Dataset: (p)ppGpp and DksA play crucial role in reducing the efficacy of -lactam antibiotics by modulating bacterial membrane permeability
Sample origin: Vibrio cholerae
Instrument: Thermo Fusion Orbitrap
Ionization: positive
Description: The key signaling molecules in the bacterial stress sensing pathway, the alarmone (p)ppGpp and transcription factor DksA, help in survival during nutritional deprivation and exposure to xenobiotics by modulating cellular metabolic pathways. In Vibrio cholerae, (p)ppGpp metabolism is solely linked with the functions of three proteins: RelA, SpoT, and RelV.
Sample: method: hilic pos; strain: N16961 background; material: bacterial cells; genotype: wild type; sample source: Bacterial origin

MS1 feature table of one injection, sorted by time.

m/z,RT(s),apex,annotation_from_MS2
518.3113,65,4.3e5,
429.2976,65,3.5e5,
759.1829,65,2.8e5,
336.3107,65,2.7e5,
267.1720,65,2.4e5,
501.2846,65,2.2e5,
809.5646,65,2.2e5,
407.3013,65,2.1e5,
347.3153,65,1.9e5,
291.1938,65,1.9e5,
512.5040,65,1.8e5,
784.5326,65,1.7e5,
510.4155,65,1.6e5,
385.2725,65,1.3e5,
361.2366,65,1.2e5,
401.2670,65,1.0e5,
432.2382,66,9.1e6,
453.1674,66,6.1e6,
415.2116,66,4.9e6,
496.4207,66,3.0e6,
540.4469,66,2.9e6,
584.4731,66,2.7e6,
628.4993,66,2.1e6,C32H70NO10+
672.5255,66,1.4e6,
716.5516,66,1.0e6,
421.3172,66,9.6e5,
561.3763,66,6.6e5,
468.3895,66,6.0e5,
424.3634,66,5.8e5,C22H50NO6+
605.4025,66,5.7e5,
512.4157,66,5.4e5,
649.4287,66,5.1e5,C32H66KO10+
556.4417,66,5.0e5,
449.3487,66,4.7e5,
380.3369,66,3.9e5,
517.2795,66,3.9e5,
112.8958,66,3.2e5,
693.4548,66,3.1e5,
555.2356,66,2.5e5,
437.1939,66,2.0e5,
445.2926,66,1.9e5,
499.2689,66,1.8e5,
353.1963,66,1.7e5,
119.0856,66,1.6e5,
533.3452,66,1.5e5,
489.3186,66,1.3e5,
319.2846,66,1.2e5,
473.2647,68,3.4e6,
460.2694,68,5.5e5,C26H38NO6+
760.5778,68,5.5e5,
600.4682,68,3.0e5,C30H66NO10+
272.2584,68,2.6e5,
477.3583,68,1.9e5,
848.6304,68,1.7e5,
615.4551,68,1.7e5,
593.4422,68,1.7e5,
737.4810,68,1.7e5,
455.3452,68,1.6e5,
534.3061,68,1.2e5,
768.1856,68,1.1e5,
730.2295,70,5.7e5,
238.0993,70,4.5e5,C13H16ClNO [M+H]+
681.4946,70,2.2e5,
703.5073,70,2.2e5,
513.3187,70,2.0e5,
659.4812,70,2.0e5,
747.5336,70,1.8e5,
637.4682,70,1.8e5,
448.2329,70,1.8e5,
725.5205,70,1.7e5,
623.4525,70,1.4e5,
469.1624,70,1.4e5,
645.4655,70,1.3e5,
667.4785,70,1.3e5,
729.2219,70,1.2e5,
495.3081,70,1.1e5,
533.2744,70,1.0e5,
467.2769,72,9.3e5,
511.3030,72,7.1e5,
493.2924,72,4.6e5,
483.2717,72,4.0e5,C22H43O9P [M+H]+
311.2581,72,2.7e5,C19H35O3+
449.2663,72,2.6e5,
313.2737,72,1.8e5,
549.2588,72,1.7e5,
521.2276,72,1.5e5,
139.9147,72,1.2e5,
447.2012,72,1.2e5,
485.2875,74,1.3e6,C22H46O9P+
523.2433,74,3.3e5,
465.2612,74,2.3e5,
501.3534,74,1.9e5,
561.1991,74,1.1e5,
345.1310,74,1.1e5,
316.2119,75,9.1e5,C16H30NO5+
248.1645,75,1.2e5,C15H22NO2+
114.8928,75,1.0e5,
744.5537,77,2.1e5,
716.5225,79,3.2e6,PE 34:2; C39H74NO8P [M+H]+
728.4629,79,3.8e5,
690.5070,81,6.0e6,
688.4912,81,4.3e6,
290.2691,81,3.6e6,C16H36NO3+
399.3582,81,1.7e6,
427.3895,81,1.3e6,
485.3585,81,1.1e6,C26H49N2O6+
662.4755,81,1.0e6,
243.1830,81,1.0e6,
664.4917,81,6.2e5,
660.4600,81,3.0e5,PE 30:2; C35H66NO8P [M+H]+
726.4470,81,2.4e5,
351.2491,81,2.2e5,
272.2586,81,2.1e5,
521.3352,81,1.9e5,
443.2329,81,1.9e5,
706.5022,81,1.8e5,
704.4863,81,1.6e5,
288.2898,81,1.5e5,
651.5673,81,1.3e5,
465.3456,81,1.2e5,
304.3000,82,8.1e7,C21H38N [M]+
332.3314,82,4.3e7,C23H42N [M]+
274.2742,82,1.5e7,
454.2931,82,1.0e7,LPE 16:0; C21H44NO7P [M+H]+
480.3087,82,7.8e6,LPE 18:1; C23H46NO7P [M+H]+
302.3056,82,6.8e6,
452.2774,82,6.4e6,LPE 16:1; C21H42NO7P [M+H]+
330.3369,82,5.5e6,C20H44NO2+
358.3680,82,1.3e6,C22H48NO2+
246.2428,82,9.2e5,C14H32NO2+
318.3003,82,7.5e5,
356.3523,82,6.8e5,
492.2487,82,5.9e5,
343.2956,82,4.7e5,
490.2332,82,4.4e5,
371.3269,82,4.0e5,
346.3315,82,3.5e5,
306.2640,82,2.8e5,
318.3155,82,2.5e5,
335.2539,82,2.3e5,
457.4112,82,1.4e5,
519.2684,82,1.2e5,
288.2535,84,1.3e5,
530.2047,84,1.2e5,
136.9403,86,4.6e5,
434.3127,86,1.5e5,
298.0969,88,2.2e5,5'-methylthioadenosine; C11H15N5O3S [M+H]+
227.1754,88,1.4e5,C12H23N2O2+
195.1227,88,1.4e5,
233.0786,88,1.1e5,
123.0554,91,1.3e7,
114.8929,91,2.3e5,
262.7580,91,1.1e5,
112.8959,93,6.6e5,
336.6907,95,1.1e5,
356.3524,98,1.4e5,
358.3680,100,3.4e5,
330.3369,102,1.9e6,C20H44NO2+
79.0214,102,8.4e5,
302.3056,104,2.2e6,
192.1594,104,1.7e5,C9H22NO3+
754.9257,104,1.4e5,
756.9228,104,1.2e5,
752.9286,104,1.1e5,
274.2742,107,4.8e6,
318.3003,107,1.5e5,
311.0988,109,8.8e5,C12H15N4O6+
137.0459,109,1.7e5,C5H5N4O+
168.0656,111,2.2e5,C8H10NO3+
246.2429,112,7.7e5,C14H32NO2+
176.0918,112,2.1e5,C7H14NO4+
158.0812,112,1.2e5,C7H12NO3+
735.9933,118,2.9e5,
733.9962,120,3.4e5,
731.9991,120,2.9e5,
730.0021,120,1.5e5,
480.3085,121,2.8e5,LPE 18:1; C23H46NO7P [M+H]+
218.2116,123,1.0e6,
452.2772,123,2.1e5,LPE 16:1; C21H42NO7P [M+H]+
454.2929,125,5.0e5,LPE 16:0; C21H44NO7P [M+H]+
737.9904,125,1.7e5,
713.0673,130,3.9e6,
711.0703,130,3.4e6,
717.0612,130,1.7e6,
709.0732,130,1.7e6,
707.0759,130,4.0e5,
287.0441,130,3.2e5,
283.0500,130,3.0e5,
721.0550,130,2.5e5,
716.0606,130,2.1e5,
342.0444,130,1.8e5,
497.0600,130,1.2e5,
874.0737,130,1.1e5,
338.0503,132,5.6e5,
285.0471,132,5.0e5,
340.0474,132,4.4e5,
552.0603,132,3.0e5,
336.0532,132,2.8e5,
177.0435,132,2.7e5,
179.0406,132,2.7e5,
553.0588,132,2.5e5,
554.0573,132,2.4e5,
446.0538,132,1.8e5,
551.0618,132,1.7e5,
499.0570,132,1.6e5,
391.0535,132,1.5e5,
393.0506,132,1.5e5,
444.0568,132,1.4e5,
550.0632,132,1.3e5,
873.0751,134,1.0e5,
332.3314,141,2.5e7,C23H42N [M]+
231.1703,141,2.0e5,C11H23N2O3+
754.9256,141,1.1e5,
318.3156,143,1.4e5,
124.0394,144,9.0e6,C6H6NO2+
290.2690,144,2.2e5,C16H36NO3+
136.0619,146,9.5e5,Adenine; C5H5N5 [M+H]+
364.0654,146,5.1e5,
152.0567,146,1.2e5,C5H6N5O+
304.3001,148,4.8e7,C21H38N [M]+
272.1003,150,1.4e5,
306.8688,153,1.2e5,
175.0018,155,4.3e6,
212.9576,155,1.5e5,
137.0459,156,1.1e7,
284.3312,156,3.9e5,C19H42N+
138.0429,156,1.5e5,
215.1390,156,1.2e5,C10H19N2O3+
273.0843,158,2.0e5,C10H9N8O2+
311.0402,158,1.3e5,C10H8KN8O2+
326.1097,160,1.5e6,
159.0278,160,3.7e5,
331.1249,160,1.8e5,C12H19N4O7+
404.1426,160,1.0e5,
286.3105,163,2.2e5,C18H40NO+
256.2999,165,5.3e5,C17H38N [M]+
268.1042,167,3.8e6,
314.0638,174,4.5e6,
276.1079,174,4.2e6,C11H18NO7+
298.0898,174,6.8e5,
334.1609,174,5.3e5,
589.1642,174,4.1e5,C22H34KN2O14+
573.1902,174,2.9e5,C22H34N2NaO14+
352.0196,174,2.9e5,
321.1657,174,2.7e5,C13H25N2O7+
186.0761,174,1.5e5,C8H12NO4+
372.2435,176,2.0e5,
258.2792,178,5.0e5,
302.1964,183,1.2e7,
220.1181,183,2.2e6,pantothenic acid; C9H17NO5 [M+H]+
258.1700,183,3.1e5,C13H24NO4+
233.1496,183,1.7e5,
296.0298,183,1.2e5,
139.0503,188,3.3e6,Urocanic acid; C6H6N2O2 [M+H]+
223.0939,188,2.9e6,C8H11N6O2+
358.2277,188,2.6e5,
223.9722,188,1.1e5,
219.1339,188,1.1e5,
402.2123,188,1.0e5,
112.0507,190,6.5e6,
230.2480,190,2.4e6,
150.0065,190,5.9e5,
74.0966,190,3.1e5,
202.2165,192,2.7e5,
186.2216,192,1.8e5,
238.2278,192,1.1e5,C14H28N3+
288.2533,193,4.9e5,C16H34NO3+
174.1853,193,2.1e5,
130.1591,193,1.4e5,
221.1698,195,2.8e5,
441.3324,195,1.3e5,
74.0602,199,1.0e5,
220.1179,202,1.6e5,C9H18NO5+
171.1492,206,1.3e5,C9H19N2O+
202.1801,209,3.1e7,
307.0441,209,3.5e6,
269.0882,209,1.8e6,
439.3296,209,2.2e5,
138.0492,209,1.8e5,
102.0914,209,1.5e5,C5H12NO+
575.1246,209,1.5e5,C20H24KN8O10+
158.1539,209,1.1e5,C9H20NO+
537.1687,209,1.1e5,C20H25N8O10+
291.0699,211,2.7e5,
380.9764,211,1.5e5,
203.1774,211,1.2e5,
246.2427,211,1.2e5,
137.0459,216,2.9e6,
327.1411,216,1.4e5,
302.1964,227,2.9e6,
152.0568,230,2.0e6,
190.0127,230,1.1e6,
174.0386,230,1.1e5,
139.0504,246,8.1e5,Urocanic acid; C6H6N2O2 [M+H]+
114.8928,246,2.1e5,
150.1126,255,9.1e5,
260.0531,273,1.1e5,
166.0864,275,1.4e6,C9H12NO2+
120.0809,275,4.1e5,C8H10N+
194.9456,277,1.8e5,
86.0966,278,3.8e5,C5H12N+
205.0972,278,2.1e5,Tryptophan; C11H12N2O2 [M+H]+
232.9015,278,1.1e5,
132.1020,280,2.3e6,C6H14NO2+
284.0991,291,1.7e6,C10H14N5O5+
322.0551,291,1.3e6,C10H13KN5O5+
152.0568,291,5.0e5,C5H6N5O+
306.0809,291,1.2e5,C10H13N5NaO5+
184.1332,294,1.2e5,C10H18NO2+
360.2130,298,2.5e5,C16H30N3O6+
479.1872,305,2.0e5,
262.7580,307,1.1e5,
112.8959,309,5.8e5,
152.0567,309,1.5e5,C5H6N5O+
144.1020,309,1.0e5,
143.1180,310,5.4e5,C7H15N2O+
241.2037,310,4.7e5,
229.1547,310,1.2e5,
118.0864,312,9.7e5,
156.0422,312,1.2e5,
158.1540,316,2.2e6,
150.0585,316,6.9e5,Methionine; C5H11NO2S [M+H]+
133.0319,316,1.3e5,
148.0427,317,1.1e5,C5H10NO2S+
247.0578,319,4.2e5,
162.0761,319,1.4e5,Glutamic acid gamma methyl ester; C6H11NO4 [M+H]+
285.0136,319,1.3e5,
322.9695,319,1.2e5,
222.9407,321,7.5e5,
406.9180,321,3.0e5,
206.9666,321,2.4e5,
444.8739,321,2.2e5,
390.9441,321,1.8e5,
482.8298,321,1.6e5,
428.9000,321,1.5e5,
466.8558,321,1.4e5,
260.8965,321,1.3e5,
360.2130,321,1.1e5,C16H30N3O6+
346.1973,325,1.4e5,C15H28N3O6+
148.0605,326,2.9e5,
148.0969,326,2.6e5,C6H14NO3+
185.1649,326,1.5e5,C10H21N2O+
239.1060,326,1.2e5,C8H19N2O4S+
118.0864,328,1.1e6,
72.0810,328,2.7e5,
129.1023,330,2.9e5,C6H13N2O+
182.0812,332,3.3e5,C9H12NO3+
116.0707,337,3.6e6,
258.1700,337,3.4e5,C13H24NO4+
247.0577,337,2.3e5,
70.0653,337,2.1e5,
159.1128,337,1.7e5,C7H15N2O2+
140.0020,339,2.8e5,
222.9406,341,4.6e5,
206.9666,341,1.6e5,
260.8965,341,1.4e5,
406.9180,341,1.2e5,
334.8290,341,1.1e5,
228.1707,342,1.3e5,
181.0285,344,2.4e5,
203.2232,346,7.1e5,Spermine; C10H26N4 [M+H]+
215.2231,346,4.0e5,C11H27N4+
136.9403,348,6.2e5,
234.9172,348,1.5e5,
176.8753,353,1.5e5,
94.9297,353,1.1e5,
161.0921,355,1.1e5,
210.9406,358,1.4e5,
318.1660,358,1.2e5,C13H24N3O6+
680.1099,360,2.7e5,C20H32N3O19P2+
276.1078,360,1.2e5,
560.0790,362,1.7e6,C15H24N5O14P2+
90.0551,362,1.0e6,
598.0351,362,5.0e5,
104.1071,362,2.7e5,C5H14NO [M]+
719.3093,362,2.0e5,
635.9907,362,1.9e5,
718.0659,362,1.3e5,
258.0375,362,1.1e5,
582.0610,362,1.0e5,
223.9722,364,6.5e5,
608.0889,364,6.1e5,
755.1420,364,5.8e5,C22H35N4O23S+
646.0447,364,4.2e5,
257.1244,364,2.9e5,C10H17N4O4+
207.9982,364,2.8e5,
408.9813,364,2.5e5,
300.0481,364,2.1e5,
371.0254,364,2.0e5,
393.0074,364,1.8e5,
684.0008,364,1.8e5,
757.2653,364,1.7e5,
446.9371,364,1.3e5,
625.1155,364,1.2e5,
430.9633,364,1.1e5,
148.0605,365,9.1e7,C5H9NO4 [M+H]+
130.0500,365,1.3e7,
149.0639,365,4.3e6,
102.0551,365,2.1e6,
84.0446,365,2.1e6,C4H6NO+
